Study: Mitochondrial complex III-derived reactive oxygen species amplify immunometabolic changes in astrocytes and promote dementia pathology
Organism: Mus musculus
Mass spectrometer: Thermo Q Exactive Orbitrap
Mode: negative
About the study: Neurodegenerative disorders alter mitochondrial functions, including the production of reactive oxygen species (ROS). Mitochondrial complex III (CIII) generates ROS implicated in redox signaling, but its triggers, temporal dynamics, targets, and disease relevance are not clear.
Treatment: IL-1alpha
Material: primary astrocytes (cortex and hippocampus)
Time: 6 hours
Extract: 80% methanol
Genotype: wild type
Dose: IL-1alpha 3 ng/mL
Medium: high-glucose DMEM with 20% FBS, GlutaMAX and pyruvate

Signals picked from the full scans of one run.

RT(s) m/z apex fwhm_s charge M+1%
121 130.014 2.5e4 16 - -
122 249.186 2.1e5 13 1 20
122 255.247 1.1e5 10 - -
122 279.160 1.0e5 17 - -
122 298.247 8.9e4 14 - -
122 319.228 8.6e4 13 - -
122 295.069 8.6e4 11 - -
122 552.273 7.8e4 24 - -
122 447.215 6.4e4 17 - -
122 349.186 6.3e4 10 - -
122 506.288 6.0e4 19 - -
122 353.048 5.9e4 19 - -
122 294.065 5.0e4 10 - -
122 101.036 4.5e4 32 - -
122 283.228 3.3e4 5 - -
122 127.999 3.2e4 123 - -
124 269.212 3.1e5 14 - -
124 299.259 2.2e5 17 1 19
124 225.186 1.6e5 14 - -
124 195.139 1.4e5 14 - -
124 277.144 1.4e5 12 - -
124 311.223 9.0e4 13 - -
124 789.611 8.4e4 35 1 49
124 235.170 4.6e4 11 - -
124 145.062 4.1e4 38 - -
124 325.165 3.8e4 6 - -
124 253.144 3.6e4 11 - -
124 247.170 3.6e4 11 - -
125 339.181 1.9e5 14 1 24
125 173.025 8.9e4 10 - -
125 295.227 7.9e4 18 - -
125 255.197 5.4e4 15 - -
125 225.062 4.8e4 16 - -
125 484.364 4.7e4 23 - -
125 566.382 4.6e4 19 - -
125 229.144 3.6e4 28 - -
125 221.154 3.4e4 20 - -
125 717.526 3.2e4 29 - -
125 128.072 2.8e4 12 - -
125 493.349 2.7e4 21 - -
